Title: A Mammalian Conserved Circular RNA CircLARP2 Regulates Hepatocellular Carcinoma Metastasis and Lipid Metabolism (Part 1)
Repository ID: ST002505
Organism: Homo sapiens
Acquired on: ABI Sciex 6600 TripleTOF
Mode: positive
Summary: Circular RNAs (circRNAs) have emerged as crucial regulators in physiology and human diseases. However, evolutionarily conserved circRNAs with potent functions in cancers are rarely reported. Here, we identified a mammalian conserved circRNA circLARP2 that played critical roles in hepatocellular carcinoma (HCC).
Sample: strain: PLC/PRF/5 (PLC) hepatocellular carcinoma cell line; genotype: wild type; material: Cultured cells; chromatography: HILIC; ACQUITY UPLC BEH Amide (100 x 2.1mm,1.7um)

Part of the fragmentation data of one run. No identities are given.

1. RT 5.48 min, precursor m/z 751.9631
m_z = np.array([269.0049,186.9948,104.9906,120.9638,202.9676,268.9841,269.0164,284.9624,292.9548,292.9668,505.9101,586.8888,587.8867,660.9382,128.9408,128.9520,284.9458,284.9885,341.9458,342.0160,422.8718,423.8578,423.8954,423.9474,423.9706,432.9906,456.9332,504.8676,504.8960,515.0156,586.8582,586.9126,587.9650,588.0502,644.9383,726.9211])
int = np.array([100,75,50,50,50,50,50,50,50,50,50,50,50,50,25,25,25,25,25,25,25,25,25,25,25,25,25,25,25,25,25,25,25,25,25,25])

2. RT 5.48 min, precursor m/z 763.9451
m_z = np.array([268.9910,433.0140,128.9584,144.9238,186.9890,374.9644,432.9994,435.0047,436.0516,457.9761,517.9792,518.0080,538.9791,539.9615,539.9910,186.9967,202.9636,269.0095,270.0060,271.0114,282.9827,284.9671,292.9524,292.9620,351.9995,433.0462,433.9736,435.9871,436.0076,457.9460,457.9911,516.9340,516.9850,518.0272,518.1552,554.9011])
int = np.array([100,100,67,67,67,67,67,67,67,67,67,67,67,67,67,33,33,33,33,33,33,33,33,33,33,33,33,33,33,33,33,33,33,33,33,33])

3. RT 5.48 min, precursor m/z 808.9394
m_z = np.array([644.9383,562.9174,726.9476,480.9313,268.9933,398.9272,685.9276,104.9892,128.9472,186.9928,292.9548,316.9170,726.9893,187.0063,269.0117,269.9945,398.8963,398.9440,433.0169,480.9621,517.9920,603.9161,603.9368,724.6686,726.8757])
int = np.array([100,72,58,52,23,17,17,12,12,12,12,12,12,6,6,6,6,6,6,6,6,6,6,6,6])

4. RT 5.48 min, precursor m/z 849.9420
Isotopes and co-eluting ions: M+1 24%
m_z = np.array([268.9979,186.9928,269.0071,292.9524,685.9349,604.0473,644.9276,668.8700,685.9018,685.9570,726.9211,767.9396,104.9920,292.9380,292.9741,358.0123,432.9994,538.9628,562.9307,603.9575,644.8990,644.9419,685.9754,686.0490,699.1478,726.9476])
int = np.array([100,75,75,75,75,50,50,50,50,50,50,50,25,25,25,25,25,25,25,25,25,25,25,25,25,25])

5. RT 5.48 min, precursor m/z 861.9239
m_z = np.array([268.9933,697.9221,698.0150,738.9236,104.9863,186.9928,202.9616,292.9572,451.9665,532.9639,533.0061,533.9798,534.1649,615.9410,637.9769,697.8776,697.9444,698.4048,738.8701,738.8930,739.9476,779.8743,779.9371,779.9607,801.9931])
int = np.array([100,100,100,100,50,50,50,50,50,50,50,50,50,50,50,50,50,50,50,50,50,50,50,50,50])

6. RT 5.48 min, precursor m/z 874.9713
m_z = np.array([268.9887,530.9836,187.0005,433.0081,104.9877,202.9676,284.9671,284.9790,464.9461,530.9480,546.9555,692.8307,202.9756,300.9432,366.9937,382.9630,448.9542,464.9279,514.9741,531.0160,546.9293,613.0185,692.8824,710.9346,784.9645,792.9454])
int = np.array([100,80,60,60,40,40,40,40,40,40,40,40,20,20,20,20,20,20,20,20,20,20,20,20,20,20])

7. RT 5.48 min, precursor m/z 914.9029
m_z = np.array([750.8703,750.9011,832.8997,668.8954,586.8683,269.0071,586.9024,586.9160,668.8663,791.8774,791.9051,186.9890,300.9432,514.9741,586.0687,586.9262,587.0488,587.0931,734.9182,750.9742,751.4442,791.9209,832.9686,885.3718,914.9039])
int = np.array([100,89,82,58,35,23,23,23,23,23,23,12,12,12,12,12,12,12,12,12,12,12,12,12,12])

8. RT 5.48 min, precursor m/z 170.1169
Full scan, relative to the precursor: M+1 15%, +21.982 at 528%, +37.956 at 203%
m_z = np.array([170.1168,128.0678])
int = np.array([100,25])

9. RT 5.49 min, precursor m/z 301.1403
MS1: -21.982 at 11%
m_z = np.array([62.9827,118.9676,136.9372])
int = np.array([100,100,33])

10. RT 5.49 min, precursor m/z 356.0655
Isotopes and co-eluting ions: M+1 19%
m_z = np.array([192.1040,192.0690,62.9827,136.0605,163.9746,163.9890,191.0692,192.0027,192.0300,192.0826])
int = np.array([100,78,30,15,15,15,15,15,15,15])

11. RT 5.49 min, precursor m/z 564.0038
m_z = np.array([235.9886,318.0010,316.9194,153.9934,268.9863,269.0047,128.9520,186.9947,317.9183,317.9358,128.9456,234.9126,398.9102,400.0083,432.9904,504.8926])
int = np.array([100,83,59,47,28,28,19,19,19,19,9,9,9,9,9,9])

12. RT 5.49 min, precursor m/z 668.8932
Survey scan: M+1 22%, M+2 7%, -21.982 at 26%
m_z = np.array([504.8926,422.8687,128.9536,104.9977,269.0116,340.0280,341.0290,341.0757,586.8817,586.9260,128.9424,186.9947,268.9886,292.9450,317.9885,340.0514,340.0721,340.8629,586.8511,644.9094])
int = np.array([100,50,26,17,17,17,17,17,17,17,9,9,9,9,9,9,9,9,9,9])

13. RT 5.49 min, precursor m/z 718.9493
m_z = np.array([308.9425,390.9320,390.9597,374.9669,472.9490,554.9307,292.9571,456.9480,472.9276,104.9949,144.9272,292.9715,120.9576,144.9153,186.9966,187.0081,299.0300,390.9931,495.0486,538.9626,576.9091,636.9122,636.9902])
int = np.array([100,70,54,43,43,43,33,33,33,22,22,22,11,11,11,11,11,11,11,11,11,11,11])

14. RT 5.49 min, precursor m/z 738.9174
m_z = np.array([128.9567,292.9547,268.9932,269.0070,411.1183,492.9654,118.9676,186.9889,186.9966,247.0954,268.9632,292.9402,374.9534,411.0870,432.9085,492.9279,492.9404,492.9872,493.0184,514.8942,514.9611,514.9866,574.9094,575.0947,575.2126,596.8916,615.9058])
int = np.array([100,100,67,67,67,67,33,33,33,33,33,33,33,33,33,33,33,33,33,33,33,33,33,33,33,33,33])

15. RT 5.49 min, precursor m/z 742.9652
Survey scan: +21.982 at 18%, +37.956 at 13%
m_z = np.array([496.9670,414.9709,414.9165,414.9538,578.8752,578.9462,496.9890,292.9643,398.9130,398.9438,414.8879,456.9540,480.9126,496.8856,496.9044,562.9338,660.9487,268.9863,269.0047,292.9378,332.8780,332.9395,332.9729,374.9724,398.9242,415.0654,480.9526,562.9671,578.8076,620.9064,660.9199,660.9741])
int = np.array([100,62,46,46,46,46,46,31,31,31,31,31,31,31,31,31,31,15,15,15,15,15,15,15,15,15,15,15,15,15,15,15])

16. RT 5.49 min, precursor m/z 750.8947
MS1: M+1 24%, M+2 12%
m_z = np.array([586.8851,504.8926,668.8806,668.9060,668.8588,504.8705,586.9396,128.9456,128.9536,422.8745,585.0516,668.9496,187.0100,268.9909,340.8733,340.8889,341.0393,422.8947,422.9150,504.8263,504.8484,586.8034,627.8553,669.0623])
int = np.array([100,43,34,27,20,20,20,13,13,13,13,13,7,7,7,7,7,7,7,7,7,7,7,7])

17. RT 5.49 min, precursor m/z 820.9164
m_z = np.array([128.9567,268.9932,492.9810,656.9052,128.9408,268.9794,292.9427,292.9619,432.9758,539.0017,596.9156,597.0667,615.9058,656.9232,656.9520,738.9194])
int = np.array([100,100,100,100,50,50,50,50,50,50,50,50,50,50,50,50])

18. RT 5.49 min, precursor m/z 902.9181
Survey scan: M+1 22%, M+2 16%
m_z = np.array([779.9329,820.9384,269.0116,779.8936,738.9462,779.9172,128.9520,186.9928,268.9771,268.9978,292.9402,515.0121,575.1385,656.9088,697.8921,738.8965,739.4237,104.9920,433.0021,492.9342,492.9935,575.0408,678.9451,738.9844,760.9885,779.9799,780.4156,820.9705,821.3974,842.8811,861.8883,861.9337])
int = np.array([100,100,80,80,60,60,40,40,40,40,40,40,40,40,40,40,40,20,20,20,20,20,20,20,20,20,20,20,20,20,20,20])

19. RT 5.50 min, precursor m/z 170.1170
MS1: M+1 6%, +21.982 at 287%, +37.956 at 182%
m_z = np.array([128.0726,83.0743,100.0719])
int = np.array([100,33,33])

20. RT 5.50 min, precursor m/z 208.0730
m_z = np.array([208.0762,208.0620])
int = np.array([100,50])

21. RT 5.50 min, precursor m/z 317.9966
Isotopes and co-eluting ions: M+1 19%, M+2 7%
m_z = np.array([153.9899,104.9862,129.9576,176.0361])
int = np.array([100,10,10,10])

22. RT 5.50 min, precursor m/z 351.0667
m_z = np.array([104.9905,186.9947])
int = np.array([100,10])

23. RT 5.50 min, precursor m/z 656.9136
m_z = np.array([128.9520,268.9932,269.0070,411.0642,411.1069,246.9540,247.0976,292.9378,329.0791,104.9848,144.9187,176.0267,177.0237,186.9812,327.0378,329.0001,329.0995,340.0306,350.9139,351.0114,411.1297,411.1497,433.0021,514.9229,655.2422])
int = np.array([100,60,60,60,60,40,40,40,40,20,20,20,20,20,20,20,20,20,20,20,20,20,20,20,20])

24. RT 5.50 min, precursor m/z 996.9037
m_z = np.array([832.8628,914.9034,832.8871,914.9459,750.8468,750.8738,996.9156,668.9242,750.9007,832.9358,668.9023,833.1021,873.9019,873.9393,955.8757,104.9920,298.0394,668.8660,712.9252,750.9277,791.8810,832.9682,833.0493,855.2468,873.8313,876.9662,907.3533,925.0731,937.2682,937.3499,955.8279,955.9018,955.9409,956.3363,966.7418,966.8772])
int = np.array([100,83,74,61,45,45,45,34,34,34,23,23,23,23,23,11,11,11,11,11,11,11,11,11,11,11,11,11,11,11,11,11,11,11,11,11])

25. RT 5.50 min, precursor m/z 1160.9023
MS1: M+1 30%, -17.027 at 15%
m_z = np.array([1078.8905,1160.9131,1078.9321,1078.9829,1160.8987,832.9196,914.8779,914.9629,996.8402,996.8845,996.9245,996.9600,270.0013,832.8506,915.0437,997.0665,1037.8582,1078.8167,1078.8444,1100.9310,1100.9916,1119.9188])
int = np.array([100,100,60,60,60,40,40,40,40,40,40,40,20,20,20,20,20,20,20,20,20,20])

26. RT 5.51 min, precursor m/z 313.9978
m_z = np.array([149.9986,134.0130])
int = np.array([100,20])

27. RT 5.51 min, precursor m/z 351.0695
m_z = np.array([104.9921,186.9967])
int = np.array([100,12])

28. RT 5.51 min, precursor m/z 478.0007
m_z = np.array([149.9900,134.0195,128.9457,231.9907,313.9995,202.9596,245.0412])
int = np.array([100,38,11,11,11,5,5])

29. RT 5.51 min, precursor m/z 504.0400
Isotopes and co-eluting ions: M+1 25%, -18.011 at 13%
m_z = np.array([176.0287,128.9537,340.0309,258.0197,338.9745,128.9393,134.0162,176.0586,256.9712,256.9847,257.9768,339.9739,340.0413,340.0568])
int = np.array([100,26,26,17,17,9,9,9,9,9,9,9,9,9])

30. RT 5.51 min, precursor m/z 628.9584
m_z = np.array([136.9341,300.9433,321.9905,383.0704,465.0523,120.9608,128.9505,134.0146,144.9273,176.0269,176.0455,202.9676,269.0003,284.9554,284.9743,298.0300,300.9311,300.9530,322.9772,354.0590,356.0661,379.9196,383.0869,404.9873,422.8691,435.1074,465.0251,465.1160])
int = np.array([100,100,100,100,100,50,50,50,50,50,50,50,50,50,50,50,50,50,50,50,50,50,50,50,50,50,50,50])

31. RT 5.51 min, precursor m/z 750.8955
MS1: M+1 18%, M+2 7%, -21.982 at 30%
m_z = np.array([586.8958,504.8867,668.8774,504.8994,586.9400,422.8719,587.0183,668.9247,128.9521,149.9865,176.0343,216.0258,298.0251,327.0533,340.0179,340.0361,443.9395,444.9349,504.8362,505.0162,505.0572,505.0983,505.1488,524.9426,526.9246,640.2187,668.8447,690.9348])
int = np.array([100,77,62,62,46,31,31,31,16,16,16,16,16,16,16,16,16,16,16,16,16,16,16,16,16,16,16,16])

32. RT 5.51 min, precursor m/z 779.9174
m_z = np.array([697.8926,128.9584,268.9957,451.9039,615.8994,615.9447,697.9557,128.9473,134.0097,292.9549,327.0482,452.1787,533.9053,533.9507,587.0524,616.0633,616.1156,668.8884,697.9297,697.9780,698.0078,779.9099])
int = np.array([100,67,67,67,67,67,67,33,33,33,33,33,33,33,33,33,33,33,33,33,33,33])

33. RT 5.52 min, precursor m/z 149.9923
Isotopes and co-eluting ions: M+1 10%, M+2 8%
m_z = np.array([61.0078])
int = np.array([100])

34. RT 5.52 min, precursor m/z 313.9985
m_z = np.array([149.9882,134.0195,150.0054])
int = np.array([100,33,17])

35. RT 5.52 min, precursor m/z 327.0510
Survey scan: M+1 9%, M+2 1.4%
m_z = np.array([134.0195])
int = np.array([100])

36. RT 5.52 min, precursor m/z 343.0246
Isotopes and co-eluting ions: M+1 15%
m_z = np.array([149.9900,134.0211])
int = np.array([100,22])

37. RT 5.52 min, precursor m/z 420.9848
m_z = np.array([256.9734,142.9480,124.9355,128.9552,134.0178,164.9299,206.9509,128.9441,248.0264,338.9667,186.8949,206.9246,238.9750,278.9527,278.9691,339.0030])
int = np.array([100,18,11,11,11,11,11,7,7,7,4,4,4,4,4,4])

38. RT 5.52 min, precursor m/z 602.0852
m_z = np.array([356.0688,327.0533,245.0390,134.0211,128.9552,298.0227,216.0135,368.0040,438.0612,438.0876])
int = np.array([100,87,38,29,8,8,5,5,5,5])

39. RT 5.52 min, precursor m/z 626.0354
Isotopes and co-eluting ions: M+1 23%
m_z = np.array([298.0227,351.0090,134.0146,268.9980,462.0299,128.9552,216.0093,321.9754,321.9980,380.0209,134.0325,216.0258,327.0508,398.0942,432.9966,462.0722,515.0380,544.0216,544.0380,544.0740])
int = np.array([100,37,19,10,10,7,7,7,7,7,5,5,5,5,5,5,5,5,5,5])

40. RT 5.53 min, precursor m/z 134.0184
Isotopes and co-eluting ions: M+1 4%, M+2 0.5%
m_z = np.array([58.0589,68.0432,86.0594])
int = np.array([100,100,100])
